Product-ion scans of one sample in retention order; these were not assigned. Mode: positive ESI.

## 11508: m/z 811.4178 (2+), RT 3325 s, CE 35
[1165.582, 825]
[1164.557, 1625]
[1065.557, 760]
[788.149, 1849]
[737.575, 1671]
[736.599, 10000]
[722.675, 1438]
[680.989, 1078]
[680.093, 4856]
[666.112, 1011]

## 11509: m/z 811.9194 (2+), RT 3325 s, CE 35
[1165.569, 2415]
[1066.538, 911]
[802.212, 874]
[788.602, 2988]
[737.561, 4578]
[736.777, 10000]
[722.831, 1396]
[681.082, 1874]
[680.334, 5366]
[666.282, 1381]

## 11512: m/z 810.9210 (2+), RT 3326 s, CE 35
[1165.553, 1188]
[1164.552, 1724]
[1065.435, 850]
[793.501, 822]
[788.129, 2133]
[737.494, 1322]
[736.542, 10000]
[722.546, 1440]
[680.051, 5542]
[666.098, 1658]

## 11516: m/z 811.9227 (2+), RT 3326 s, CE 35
[1165.639, 1373]
[1164.714, 759]
[793.766, 691]
[788.384, 1421]
[737.979, 906]
[736.956, 10000]
[722.857, 1010]
[681.107, 1371]
[680.319, 3916]
[666.276, 1232]

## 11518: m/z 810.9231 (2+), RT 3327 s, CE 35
[1165.566, 1087]
[1164.563, 1815]
[1065.448, 872]
[788.081, 2107]
[737.401, 1543]
[736.568, 10000]
[723.138, 1019]
[722.372, 943]
[680.082, 5405]
[666.073, 1475]

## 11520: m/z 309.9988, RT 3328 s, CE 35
[281.966, 10000]
[267.955, 4641]
[247.150, 727]
[246.040, 4668]
[245.265, 984]
[244.033, 2781]
[209.047, 535]
[208.057, 458]
[204.096, 1674]
[202.010, 854]

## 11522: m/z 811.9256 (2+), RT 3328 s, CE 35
[1222.631, 816]
[1165.578, 1866]
[789.169, 858]
[788.397, 1890]
[737.565, 3477]
[736.867, 10000]
[723.049, 1543]
[681.024, 1697]
[680.275, 4561]
[666.426, 1082]

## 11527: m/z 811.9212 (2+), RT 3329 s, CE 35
[1222.548, 1058]
[1165.524, 2300]
[802.219, 1045]
[788.599, 2345]
[737.547, 5269]
[736.776, 10000]
[723.048, 1571]
[681.059, 1968]
[680.227, 4741]
[666.231, 1326]

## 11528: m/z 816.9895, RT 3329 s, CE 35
[535.952, 924]
[534.016, 1300]
[442.002, 5806]
[440.939, 2218]
[439.960, 10000]
[439.182, 2246]
[437.950, 3379]
[347.959, 951]
[346.022, 1711]
[343.922, 1199]

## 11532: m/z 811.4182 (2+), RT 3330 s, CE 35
[1165.559, 883]
[1164.577, 1592]
[1065.498, 856]
[788.141, 1772]
[737.502, 1432]
[736.654, 10000]
[722.620, 1150]
[680.552, 2710]
[679.879, 2754]
[666.082, 1241]

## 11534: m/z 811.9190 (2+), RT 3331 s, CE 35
[1165.536, 1377]
[1164.568, 625]
[1066.502, 654]
[793.767, 838]
[788.549, 1821]
[736.967, 10000]
[722.777, 952]
[681.085, 1194]
[680.305, 3694]
[666.256, 1052]

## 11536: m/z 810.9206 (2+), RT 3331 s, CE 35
[1165.527, 1001]
[1164.517, 1824]
[793.267, 856]
[788.127, 1962]
[737.470, 972]
[736.582, 10000]
[723.134, 1009]
[722.373, 765]
[680.088, 5259]
[666.032, 1385]

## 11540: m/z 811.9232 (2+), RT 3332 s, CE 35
[1165.537, 1787]
[802.271, 1020]
[789.067, 908]
[788.366, 1141]
[737.593, 3496]
[736.841, 10000]
[723.030, 1561]
[681.040, 2020]
[680.224, 4585]
[666.305, 1097]

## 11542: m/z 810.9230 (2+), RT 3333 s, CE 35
[1165.546, 1437]
[1164.573, 2303]
[793.235, 1871]
[787.818, 1400]
[737.017, 7144]
[736.373, 10000]
[722.599, 1869]
[680.534, 4106]
[679.867, 5215]
[666.108, 2350]

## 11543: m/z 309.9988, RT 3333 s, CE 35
[281.974, 10000]
[267.929, 4871]
[247.109, 745]
[246.039, 6011]
[245.052, 660]
[244.063, 2668]
[209.166, 585]
[208.140, 628]
[203.912, 1865]
[201.956, 1036]

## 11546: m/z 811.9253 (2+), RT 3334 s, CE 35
[1165.566, 2156]
[793.691, 1242]
[788.644, 3113]
[738.045, 1443]
[737.440, 4993]
[736.831, 10000]
[722.829, 1403]
[681.058, 3169]
[680.263, 6255]
[666.224, 1361]

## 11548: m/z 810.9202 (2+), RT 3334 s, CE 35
[1165.538, 1017]
[1164.576, 1748]
[793.180, 885]
[788.483, 861]
[787.865, 1087]
[737.420, 1394]
[736.572, 10000]
[722.628, 1055]
[680.485, 2554]
[679.809, 2585]

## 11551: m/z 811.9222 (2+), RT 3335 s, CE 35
[1165.596, 1864]
[1164.596, 790]
[793.718, 1091]
[788.602, 2222]
[737.529, 4402]
[736.789, 10000]
[722.826, 1083]
[680.510, 5103]
[679.883, 1223]
[666.258, 1169]

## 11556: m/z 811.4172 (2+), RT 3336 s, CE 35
[1165.596, 969]
[1164.553, 1493]
[1065.465, 765]
[793.235, 759]
[788.069, 1605]
[737.438, 1201]
[736.599, 10000]
[722.638, 1382]
[681.086, 690]
[680.102, 4883]

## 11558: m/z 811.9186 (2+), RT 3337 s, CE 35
[1165.566, 1991]
[793.652, 1135]
[789.088, 1216]
[788.354, 1849]
[737.559, 4360]
[736.788, 10000]
[722.898, 1190]
[681.104, 1797]
[680.302, 5396]
[666.276, 1165]

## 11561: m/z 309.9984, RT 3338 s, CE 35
[281.973, 10000]
[267.884, 4905]
[247.132, 826]
[246.053, 6025]
[244.039, 2458]
[209.065, 620]
[208.267, 574]
[204.035, 2015]
[201.974, 728]
[177.023, 562]

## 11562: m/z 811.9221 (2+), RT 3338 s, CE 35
[1165.635, 1581]
[802.265, 920]
[793.755, 1046]
[788.552, 2280]
[737.608, 3464]
[736.826, 10000]
[722.824, 1277]
[681.041, 1714]
[680.265, 4065]
[666.517, 1161]

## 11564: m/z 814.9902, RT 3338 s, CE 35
[534.006, 1570]
[531.919, 912]
[457.706, 717]
[440.949, 631]
[439.948, 10000]
[439.018, 1694]
[437.982, 8359]
[346.029, 1437]
[343.888, 1794]
[242.125, 969]

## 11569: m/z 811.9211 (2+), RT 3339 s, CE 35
[1165.612, 1519]
[802.234, 846]
[789.069, 768]
[788.429, 1366]
[737.934, 822]
[736.964, 10000]
[723.118, 786]
[681.113, 1270]
[680.263, 3894]
[666.302, 797]

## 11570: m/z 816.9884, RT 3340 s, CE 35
[619.034, 844]
[535.983, 729]
[534.033, 1296]
[441.998, 4873]
[441.108, 2659]
[439.940, 10000]
[438.940, 1235]
[437.922, 3064]
[345.936, 1788]
[343.924, 739]

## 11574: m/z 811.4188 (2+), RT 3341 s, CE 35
[1221.615, 891]
[1165.554, 966]
[1164.544, 1399]
[788.113, 1545]
[737.482, 1659]
[736.582, 10000]
[722.614, 1171]
[680.618, 2505]
[679.828, 2805]
[666.571, 809]

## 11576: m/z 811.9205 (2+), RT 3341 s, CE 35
[1222.630, 797]
[1165.587, 2223]
[1164.624, 1099]
[794.113, 997]
[788.579, 2646]
[737.532, 4590]
[736.794, 10000]
[722.793, 1001]
[680.458, 6323]
[666.314, 1405]

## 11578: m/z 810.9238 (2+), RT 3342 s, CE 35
[1165.585, 1390]
[1164.588, 2561]
[1065.495, 1329]
[788.597, 1848]
[787.899, 1171]
[737.012, 7188]
[736.408, 10000]
[722.659, 2098]
[680.085, 7993]
[665.808, 1338]

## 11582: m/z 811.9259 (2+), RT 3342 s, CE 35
[1165.597, 1782]
[1164.498, 964]
[793.742, 935]
[788.927, 1414]
[788.318, 1587]
[737.571, 3887]
[736.832, 10000]
[723.048, 1411]
[680.450, 5859]
[666.181, 1525]

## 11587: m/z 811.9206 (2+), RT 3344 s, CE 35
[1165.483, 1686]
[802.222, 955]
[793.754, 1180]
[788.557, 2615]
[737.499, 4250]
[736.784, 10000]
[723.017, 1418]
[681.042, 2166]
[680.246, 4731]
[666.258, 1091]

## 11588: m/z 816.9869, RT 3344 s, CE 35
[533.996, 1205]
[441.964, 4883]
[440.969, 1803]
[439.969, 10000]
[438.946, 1126]
[437.954, 2988]
[348.006, 726]
[346.022, 1635]
[343.881, 806]
[242.064, 735]

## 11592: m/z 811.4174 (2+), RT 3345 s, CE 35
[1221.556, 783]
[1165.534, 1010]
[1164.583, 1488]
[788.125, 1616]
[737.557, 1509]
[736.604, 10000]
[722.682, 1196]
[681.045, 833]
[680.065, 4868]
[666.552, 807]

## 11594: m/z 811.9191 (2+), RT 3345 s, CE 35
[1165.575, 1509]
[1164.635, 813]
[793.645, 692]
[788.584, 1791]
[738.029, 864]
[736.999, 10000]
[722.860, 951]
[681.014, 1567]
[680.286, 3435]
[666.601, 930]

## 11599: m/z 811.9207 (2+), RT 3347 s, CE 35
[1165.558, 1396]
[1164.613, 1017]
[793.723, 827]
[788.589, 2231]
[737.567, 3394]
[736.870, 10000]
[722.821, 1042]
[681.071, 1946]
[680.250, 4436]
[666.481, 990]

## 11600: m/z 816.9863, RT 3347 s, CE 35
[619.199, 627]
[534.026, 1466]
[441.994, 4424]
[441.031, 2324]
[439.997, 10000]
[438.971, 1243]
[437.959, 3250]
[345.819, 2089]
[343.848, 927]
[242.149, 797]

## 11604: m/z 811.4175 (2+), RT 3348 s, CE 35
[1165.619, 988]
[1164.565, 1439]
[793.253, 728]
[788.163, 1708]
[737.496, 1631]
[736.591, 10000]
[722.453, 850]
[681.074, 862]
[680.134, 4678]
[666.089, 1055]

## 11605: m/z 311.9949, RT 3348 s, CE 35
[284.055, 10000]
[283.022, 1025]
[269.913, 5645]
[249.045, 552]
[248.065, 3005]
[247.081, 1764]
[246.094, 5469]
[211.196, 614]
[206.038, 747]
[204.088, 1976]

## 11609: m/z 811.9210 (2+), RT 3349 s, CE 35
[1165.543, 2181]
[802.227, 1062]
[789.085, 1035]
[788.378, 1772]
[737.580, 4153]
[736.779, 10000]
[723.011, 1665]
[681.159, 1692]
[680.286, 5181]
[666.201, 1250]

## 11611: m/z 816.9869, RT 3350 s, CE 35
[533.863, 1290]
[457.139, 705]
[441.961, 5229]
[440.998, 1917]
[439.955, 10000]
[439.156, 1471]
[437.952, 2922]
[348.071, 685]
[346.085, 1571]
[242.064, 724]

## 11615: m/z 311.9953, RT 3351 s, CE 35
[284.035, 10000]
[283.228, 1785]
[270.005, 5229]
[248.087, 2820]
[247.055, 1616]
[246.087, 5635]
[211.147, 695]
[206.121, 995]
[203.950, 1805]
[177.027, 588]

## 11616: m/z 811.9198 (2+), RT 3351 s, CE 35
[1165.595, 1581]
[1164.767, 1036]
[794.058, 967]
[788.604, 2498]
[737.566, 3481]
[736.860, 10000]
[723.047, 1660]
[681.010, 1703]
[680.274, 4939]
[666.318, 1296]

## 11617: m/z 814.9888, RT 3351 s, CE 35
[619.125, 614]
[533.954, 1201]
[531.933, 1095]
[457.417, 689]
[440.020, 10000]
[439.226, 2126]
[438.002, 8398]
[345.973, 1473]
[343.998, 1312]
[242.034, 731]

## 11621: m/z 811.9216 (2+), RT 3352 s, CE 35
[1165.600, 1857]
[802.203, 1185]
[793.711, 1197]
[788.374, 1779]
[737.530, 4456]
[736.803, 10000]
[723.050, 1605]
[680.618, 4324]
[680.012, 1892]
[666.264, 1202]

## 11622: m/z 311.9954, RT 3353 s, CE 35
[284.108, 10000]
[283.261, 1179]
[270.047, 4512]
[248.069, 2847]
[247.087, 1370]
[246.014, 5854]
[211.093, 624]
[210.097, 580]
[206.055, 1002]
[204.012, 1798]

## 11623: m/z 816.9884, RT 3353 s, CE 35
[536.001, 839]
[534.004, 1149]
[441.990, 4417]
[440.987, 2374]
[440.003, 10000]
[438.999, 1008]
[437.969, 2988]
[348.095, 745]
[345.956, 1787]
[344.071, 771]

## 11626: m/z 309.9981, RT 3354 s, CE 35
[282.002, 10000]
[267.971, 4580]
[247.122, 1049]
[246.067, 4805]
[245.155, 745]
[244.066, 2588]
[209.020, 570]
[204.003, 1644]
[202.054, 821]
[177.104, 519]

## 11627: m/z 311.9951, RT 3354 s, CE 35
[284.011, 10000]
[283.145, 988]
[270.004, 5215]
[249.101, 591]
[248.042, 3298]
[247.080, 1632]
[246.063, 6147]
[211.155, 706]
[205.992, 790]
[203.972, 1907]

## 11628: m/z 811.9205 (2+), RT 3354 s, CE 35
[1165.515, 1798]
[802.170, 970]
[793.734, 1135]
[788.367, 1837]
[737.503, 4717]
[736.816, 10000]
[723.054, 1816]
[681.083, 2253]
[680.253, 4507]
[666.256, 1528]

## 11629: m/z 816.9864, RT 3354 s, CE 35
[534.006, 1351]
[457.454, 788]
[442.000, 5093]
[441.119, 1973]
[439.972, 10000]
[439.090, 1902]
[437.982, 3269]
[345.953, 1409]
[344.096, 782]
[242.107, 848]

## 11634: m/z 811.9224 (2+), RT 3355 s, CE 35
[1222.602, 797]
[1165.599, 1631]
[802.202, 850]
[788.611, 2081]
[737.179, 10000]
[736.534, 2710]
[722.834, 801]
[681.062, 1700]
[680.274, 3796]
[666.559, 1214]

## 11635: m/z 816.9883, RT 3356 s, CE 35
[533.989, 928]
[441.930, 5952]
[440.963, 2172]
[439.975, 10000]
[439.094, 1788]
[438.039, 3044]
[348.023, 715]
[346.098, 1604]
[344.178, 923]
[241.964, 862]

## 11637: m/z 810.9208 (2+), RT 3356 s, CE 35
[1165.521, 1670]
[1164.583, 3140]
[788.622, 1810]
[787.887, 1847]
[737.020, 8232]
[736.357, 10000]
[722.385, 1444]
[680.091, 9170]
[666.516, 1512]
[665.809, 1523]

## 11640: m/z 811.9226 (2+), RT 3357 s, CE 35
[1165.645, 1755]
[1164.768, 856]
[794.117, 903]
[788.552, 2424]
[737.592, 3577]
[736.869, 10000]
[722.844, 1100]
[681.049, 1903]
[680.281, 4585]
[666.580, 1489]

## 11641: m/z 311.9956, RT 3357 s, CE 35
[284.053, 10000]
[283.162, 2019]
[269.994, 4937]
[248.073, 2952]
[247.110, 2039]
[246.075, 6030]
[211.118, 721]
[210.180, 655]
[206.084, 1033]
[204.097, 1743]

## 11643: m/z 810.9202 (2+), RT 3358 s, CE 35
[1165.638, 1015]
[1164.572, 2076]
[1065.522, 692]
[793.271, 783]
[788.128, 1846]
[737.456, 1556]
[736.577, 10000]
[680.921, 702]
[680.066, 5137]
[666.046, 1389]

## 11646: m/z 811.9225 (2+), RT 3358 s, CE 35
[1165.654, 1240]
[802.144, 692]
[794.184, 612]
[788.645, 1956]
[738.046, 682]
[736.989, 10000]
[722.879, 819]
[681.022, 1753]
[680.289, 3892]
[666.665, 1214]

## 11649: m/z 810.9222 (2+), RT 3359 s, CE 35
[1221.605, 1483]
[1165.566, 1735]
[1164.570, 2976]
[788.582, 2084]
[787.881, 1991]
[737.027, 8496]
[736.379, 10000]
[722.586, 2324]
[680.086, 8530]
[665.977, 2297]

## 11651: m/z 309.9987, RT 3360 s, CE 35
[282.000, 10000]
[267.937, 4932]
[247.047, 676]
[246.047, 5605]
[245.184, 842]
[244.086, 2979]
[209.170, 629]
[204.037, 1902]
[202.074, 919]
[177.067, 508]

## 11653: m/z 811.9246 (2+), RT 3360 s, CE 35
[1165.599, 1589]
[802.205, 672]
[793.719, 613]
[788.574, 1859]
[738.051, 728]
[736.969, 10000]
[722.801, 901]
[680.590, 3542]
[679.933, 1207]
[666.236, 707]

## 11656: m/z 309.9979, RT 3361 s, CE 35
[282.020, 10000]
[267.897, 4932]
[247.037, 963]
[246.063, 5430]
[245.149, 961]
[244.022, 3040]
[209.092, 687]
[204.064, 2017]
[202.097, 900]
[176.963, 578]

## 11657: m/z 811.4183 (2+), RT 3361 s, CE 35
[1165.525, 1699]
[1164.590, 2761]
[788.624, 2158]
[787.863, 1691]
[737.142, 10000]
[736.322, 9814]
[722.634, 2522]
[680.574, 3865]
[679.841, 5005]
[666.542, 1362]

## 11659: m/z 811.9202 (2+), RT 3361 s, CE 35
[1165.565, 1870]
[1066.582, 905]
[793.633, 1019]
[788.570, 2477]
[737.564, 3176]
[736.849, 10000]
[723.144, 1348]
[681.002, 1832]
[680.258, 4534]
[666.221, 1259]

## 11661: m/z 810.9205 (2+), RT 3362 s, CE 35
[1165.587, 857]
[1164.593, 1945]
[1065.496, 776]
[788.105, 2374]
[737.456, 928]
[736.592, 10000]
[722.588, 1626]
[680.915, 759]
[680.074, 5122]
[666.054, 1707]

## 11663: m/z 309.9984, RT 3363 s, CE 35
[282.029, 10000]
[267.878, 5015]
[247.123, 861]
[246.050, 5483]
[245.195, 1047]
[244.050, 2954]
[209.083, 598]
[203.953, 1880]
[201.998, 940]
[176.903, 544]

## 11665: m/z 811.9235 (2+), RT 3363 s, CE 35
[1165.560, 1317]
[802.150, 624]
[793.653, 851]
[788.326, 1272]
[738.018, 667]
[736.969, 10000]
[722.800, 909]
[681.084, 1680]
[680.263, 3533]
[666.197, 1008]

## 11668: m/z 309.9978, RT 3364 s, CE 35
[282.023, 10000]
[267.918, 5303]
[247.076, 726]
[246.094, 6646]
[245.092, 749]
[244.042, 2815]
[209.106, 450]
[208.177, 598]
[203.999, 2362]
[201.964, 1006]

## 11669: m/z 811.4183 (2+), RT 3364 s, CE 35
[1165.547, 1036]
[1164.543, 1688]
[788.629, 1113]
[787.885, 1078]
[737.569, 1569]
[736.592, 10000]
[722.663, 1403]
[680.534, 2595]
[679.786, 2698]
[665.853, 836]

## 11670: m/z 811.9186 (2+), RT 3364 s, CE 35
[1165.617, 1981]
[1164.607, 941]
[794.022, 1132]
[788.544, 2954]
[737.517, 4673]
[736.811, 10000]
[722.811, 1293]
[681.030, 2191]
[680.282, 5283]
[666.258, 1222]

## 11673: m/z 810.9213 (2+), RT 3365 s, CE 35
[1221.560, 1425]
[1165.567, 1859]
[1164.548, 3328]
[788.070, 2759]
[737.039, 10000]
[736.353, 9629]
[723.016, 1241]
[722.387, 1694]
[680.081, 8506]
[665.799, 1403]

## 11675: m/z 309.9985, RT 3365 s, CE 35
[281.964, 10000]
[267.930, 4600]
[247.123, 768]
[246.069, 5757]
[245.257, 749]
[244.063, 3079]
[209.146, 476]
[204.066, 1775]
[202.079, 813]
[177.066, 420]

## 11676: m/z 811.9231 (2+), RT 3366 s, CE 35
[1165.640, 1442]
[1164.717, 692]
[793.715, 750]
[788.603, 1802]
[738.027, 712]
[736.994, 10000]
[722.855, 895]
[681.120, 1339]
[680.334, 3948]
[666.654, 927]

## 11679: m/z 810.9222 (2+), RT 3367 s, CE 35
[1165.488, 997]
[1164.499, 1422]
[1065.433, 779]
[788.145, 1549]
[737.401, 1235]
[736.558, 10000]
[722.374, 980]
[680.552, 2345]
[679.901, 2939]
[666.063, 1305]

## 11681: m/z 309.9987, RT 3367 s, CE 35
[281.953, 10000]
[267.965, 4519]
[247.079, 798]
[246.038, 5464]
[245.186, 816]
[244.060, 2637]
[209.098, 462]
[203.892, 1725]
[202.059, 963]
[177.027, 579]

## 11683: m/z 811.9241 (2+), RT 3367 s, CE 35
[1222.668, 839]
[1165.560, 1842]
[793.988, 1039]
[788.538, 2072]
[737.558, 3345]
[736.841, 10000]
[722.825, 1298]
[681.074, 1608]
[680.353, 4775]
[666.558, 1212]

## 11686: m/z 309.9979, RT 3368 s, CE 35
[282.022, 10000]
[267.883, 4561]
[247.032, 800]
[246.023, 5552]
[245.100, 748]
[244.036, 3135]
[208.183, 513]
[203.951, 1971]
[201.989, 881]
[176.993, 537]

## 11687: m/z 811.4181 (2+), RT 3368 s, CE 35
[1165.624, 1215]
[1164.588, 1862]
[801.743, 887]
[788.127, 1649]
[737.485, 1937]
[736.612, 10000]
[723.083, 849]
[680.572, 2795]
[679.873, 3110]
[666.038, 1284]

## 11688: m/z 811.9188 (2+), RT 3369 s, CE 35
[1165.643, 1827]
[1164.716, 1103]
[793.682, 1065]
[788.565, 2649]
[737.422, 3318]
[736.784, 10000]
[722.748, 1254]
[681.072, 2054]
[680.274, 5439]
[666.652, 1375]

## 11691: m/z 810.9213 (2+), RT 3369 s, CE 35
[1221.607, 728]
[1165.557, 960]
[1164.555, 1731]
[793.178, 706]
[788.153, 1866]
[737.548, 770]
[736.617, 10000]
[722.614, 1164]
[680.101, 4895]
[666.030, 1096]

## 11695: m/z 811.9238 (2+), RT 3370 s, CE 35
[1165.537, 1871]
[1066.502, 883]
[793.659, 903]
[788.585, 2233]
[737.566, 3752]
[736.868, 10000]
[723.025, 1451]
[681.096, 2028]
[680.279, 4478]
[666.250, 1460]

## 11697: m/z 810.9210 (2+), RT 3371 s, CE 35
[1165.531, 1098]
[1164.521, 1652]
[793.146, 911]
[788.570, 1111]
[787.886, 1431]
[737.423, 1344]
[736.573, 10000]
[722.650, 1755]
[680.060, 5693]
[666.044, 1829]

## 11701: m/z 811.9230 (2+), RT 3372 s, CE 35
[1165.568, 1971]
[793.692, 1058]
[789.056, 1164]
[788.345, 1599]
[737.548, 4604]
[736.789, 10000]
[723.140, 1204]
[681.056, 2018]
[680.259, 5400]
[666.219, 1600]

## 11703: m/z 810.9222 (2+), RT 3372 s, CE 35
[1165.537, 988]
[1164.524, 1842]
[793.183, 730]
[788.137, 1602]
[737.460, 1326]
[736.594, 10000]
[722.559, 1149]
[680.966, 727]
[680.057, 4976]
[666.085, 1420]

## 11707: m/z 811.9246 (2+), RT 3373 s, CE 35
[1222.578, 934]
[1165.575, 1907]
[793.709, 1126]
[788.400, 1404]
[737.543, 4185]
[736.812, 10000]
[723.005, 1375]
[681.050, 1624]
[680.241, 4885]
[666.263, 1100]

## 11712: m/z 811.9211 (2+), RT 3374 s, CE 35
[1222.701, 721]
[1165.606, 1761]
[793.721, 1021]
[788.640, 2145]
[737.583, 3054]
[736.841, 10000]
[722.831, 1262]
[681.113, 1418]
[680.321, 4785]
[666.159, 1110]

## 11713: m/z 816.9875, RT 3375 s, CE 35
[534.183, 898]
[441.980, 4146]
[440.992, 2443]
[439.973, 10000]
[439.013, 1012]
[437.982, 2739]
[348.038, 768]
[345.944, 1750]
[344.015, 878]
[242.062, 666]

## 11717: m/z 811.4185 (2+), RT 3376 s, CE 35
[1165.500, 1583]
[1164.544, 1831]
[1065.524, 1022]
[788.114, 2446]
[737.031, 10000]
[736.335, 6841]
[722.757, 1831]
[681.024, 1730]
[680.070, 5991]
[666.064, 1334]

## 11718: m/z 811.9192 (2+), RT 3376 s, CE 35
[1165.574, 1823]
[1164.660, 1127]
[802.275, 830]
[788.597, 1947]
[737.514, 4268]
[736.773, 10000]
[722.876, 961]
[681.051, 1476]
[680.320, 4888]
[666.253, 1143]

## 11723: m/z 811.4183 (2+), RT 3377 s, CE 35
[1165.645, 797]
[1164.630, 1597]
[1065.492, 726]
[788.771, 1443]
[737.516, 1899]
[736.567, 10000]
[722.709, 1100]
[681.005, 926]
[680.080, 4797]
[666.094, 1172]

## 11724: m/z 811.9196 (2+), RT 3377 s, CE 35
[1165.570, 1250]
[802.265, 731]
[794.029, 665]
[788.539, 1747]
[738.028, 819]
[736.997, 10000]
[723.105, 1067]
[681.030, 1285]
[680.231, 3174]
[666.306, 907]

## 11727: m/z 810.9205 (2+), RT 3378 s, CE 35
[1221.576, 1081]
[1165.557, 1365]
[1164.556, 2489]
[793.196, 1245]
[788.002, 3206]
[737.156, 8545]
[736.340, 10000]
[722.603, 2390]
[680.117, 7202]
[666.085, 2520]

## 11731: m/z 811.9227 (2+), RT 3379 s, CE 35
[1165.609, 1582]
[1066.557, 981]
[793.774, 1013]
[788.353, 1609]
[737.495, 4905]
[736.825, 10000]
[723.118, 1843]
[681.069, 2262]
[680.228, 4441]
[666.246, 1251]

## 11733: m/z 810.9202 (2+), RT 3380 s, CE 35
[1221.535, 849]
[1165.556, 971]
[1164.609, 1537]
[1065.493, 693]
[788.118, 1748]
[737.456, 900]
[736.593, 10000]
[722.611, 1053]
[680.903, 682]
[680.102, 5112]

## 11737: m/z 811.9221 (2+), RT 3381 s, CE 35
[1165.544, 1996]
[1164.557, 1038]
[793.702, 1284]
[789.055, 1150]
[788.343, 1317]
[737.517, 4868]
[736.807, 10000]
[722.862, 1194]
[680.401, 7642]
[666.241, 1038]

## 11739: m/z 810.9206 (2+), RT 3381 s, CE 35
[1221.567, 1048]
[1165.630, 1356]
[1164.571, 3206]
[793.206, 1636]
[788.132, 2200]
[737.064, 10000]
[736.352, 8501]
[722.569, 2245]
[680.120, 9146]
[666.124, 2313]

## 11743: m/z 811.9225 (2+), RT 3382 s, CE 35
[1165.570, 1511]
[793.710, 1049]
[789.110, 1000]
[788.320, 1486]
[737.547, 4004]
[736.786, 10000]
[722.840, 1150]
[680.582, 3960]
[679.966, 1635]
[666.571, 1130]

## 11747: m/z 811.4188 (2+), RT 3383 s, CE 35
[1221.584, 798]
[1165.568, 1083]
[1164.548, 1726]
[788.170, 1935]
[737.597, 1827]
[736.607, 10000]
[723.149, 914]
[681.072, 1139]
[680.085, 4736]
[666.050, 1066]

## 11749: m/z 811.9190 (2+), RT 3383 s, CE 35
[1165.517, 1743]
[1164.554, 793]
[1066.543, 760]
[788.560, 2161]
[737.530, 3823]
[736.819, 10000]
[723.006, 1453]
[681.097, 1495]
[680.317, 4502]
[666.286, 1218]

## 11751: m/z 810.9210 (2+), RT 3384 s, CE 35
[1165.550, 1108]
[1164.534, 1982]
[1065.503, 851]
[788.119, 1909]
[737.413, 1255]
[736.562, 10000]
[722.667, 1321]
[680.517, 2888]
[679.849, 3086]
[666.106, 1589]

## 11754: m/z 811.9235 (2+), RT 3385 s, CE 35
[1222.677, 801]
[1165.556, 1921]
[794.087, 836]
[788.571, 2184]
[737.554, 2871]
[736.851, 10000]
[723.084, 1383]
[681.073, 1672]
[680.246, 4341]
[666.317, 1293]

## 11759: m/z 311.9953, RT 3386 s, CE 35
[283.988, 10000]
[283.022, 1163]
[269.937, 5215]
[248.023, 2661]
[247.040, 1365]
[246.065, 5815]
[211.158, 556]
[210.173, 527]
[206.058, 940]
[203.924, 1998]

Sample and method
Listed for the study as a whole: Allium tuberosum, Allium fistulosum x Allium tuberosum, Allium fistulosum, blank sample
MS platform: LTQ-FT (Thermo Fisher Scientific)
This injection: tissue: leaf; organism: Allium tuberosum; cultivar: Kinumidori
Project: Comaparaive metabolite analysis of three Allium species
